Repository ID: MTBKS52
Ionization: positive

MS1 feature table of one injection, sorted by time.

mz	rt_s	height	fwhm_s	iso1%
601.537	1044	6.0e1	9	-
714.655	1044	5.9e1	13	70
496.464	1044	5.8e1	4	-
512.507	1044	5.4e1	5	-
570.573	1044	4.7e1	4	-
698.207	1044	4.6e1	4	-
498.897	1044	6.3e1	7	-
685.180	1044	3.0e1	4	-
686.168	1044	2.7e1	4	-
745.730	1044	2.1e1	4	-
243.942	1044	2.0e1	4	-
414.262	1044	1.4e1	5	-
702.660	1045	6.8e1	5	-
526.514	1045	6.7e1	13	-
706.678	1045	6.3e1	6	-
628.566	1045	6.2e1	6	-
549.500	1045	5.4e1	13	-
573.496	1045	4.2e1	4	-
509.463	1045	3.3e1	7	-
681.588	1045	3.3e1	5	-
447.890	1045	2.6e1	3	-
938.730	1045	2.6e1	7	-
722.732	1045	2.2e1	3	-
642.575	1045	6.5e1	6	-
525.496	1045	4.7e1	8	-
572.487	1045	4.6e1	4	-
443.327	1045	3.1e1	5	-
574.509	1046	6.8e1	6	-
704.688	1046	6.1e1	8	-
535.485	1046	4.9e1	10	-
663.429	1046	4.4e1	4	-
906.799	1046	2.9e1	9	-
530.829	1046	2.7e1	11	-
753.645	1046	2.3e1	5	-
326.868	1046	2.1e1	7	-
697.633	1046	3.9e1	4	-
493.443	1046	2.0e1	4	-
614.537	1047	6.5e1	7	-
539.513	1047	6.3e1	7	-
615.547	1047	5.3e1	3	-
587.500	1047	5.1e1	4	-
528.534	1047	4.2e1	3	-
555.556	1047	4.2e1	6	-
683.603	1047	3.2e1	3	-
750.514	1047	2.4e1	6	-
764.752	1047	2.0e1	5	-
589.516	1047	6.7e1	3	-
655.584	1047	4.8e1	6	-
671.591	1047	4.7e1	5	-
712.643	1047	3.8e1	6	-
870.742	1047	3.1e1	9	-
569.449	1047	2.4e1	6	-
651.847	1047	1.8e1	3	-
656.590	1048	6.8e1	4	-
659.598	1048	6.6e1	19	-
512.503	1048	5.5e1	11	-
708.495	1048	4.9e1	3	-
756.688	1048	2.6e1	3	-
741.660	1048	2.5e1	3	-
425.351	1048	2.4e1	4	-
505.430	1048	2.4e1	4	-
577.536	1048	6.8e1	12	-
600.531	1048	6.4e1	5	-
563.516	1048	6.3e1	7	-
561.498	1048	5.2e1	8	-
669.582	1048	4.6e1	14	-
938.755	1048	2.5e1	5	-
186.144	1048	2.1e1	13	-
601.527	1049	6.6e1	7	-
675.637	1049	6.3e1	7	-
708.699	1049	4.5e1	12	-
555.547	1049	4.1e1	7	-
469.908	1049	3.8e1	4	-
129.986	1049	3.6e1	9	-
726.658	1049	3.4e1	2	-
454.427	1049	1.7e1	6	-
115.083	1049	6.6e1	27	-
575.504	1049	6.2e1	4	-
508.470	1049	5.5e1	11	-
732.695	1049	5.0e1	4	-
742.490	1049	4.8e1	5	-
498.476	1049	4.2e1	4	-
484.477	1049	3.5e1	6	-
745.736	1049	3.1e1	5	-
537.908	1049	2.5e1	4	-
750.691	1049	2.2e1	5	-
438.395	1049	1.4e1	8	-
553.539	1050	6.1e1	7	-
696.639	1050	5.9e1	4	-
572.503	1050	5.4e1	7	-
653.543	1050	2.9e1	5	-
760.712	1050	2.8e1	3	-
673.873	1050	2.7e1	8	-
974.780	1050	2.5e1	5	-
589.530	1050	6.9e1	4	-
702.664	1050	6.6e1	9	-
498.881	1050	6.1e1	8	-
520.466	1050	5.0e1	12	-
663.449	1050	4.3e1	5	-
570.583	1050	4.2e1	4	-
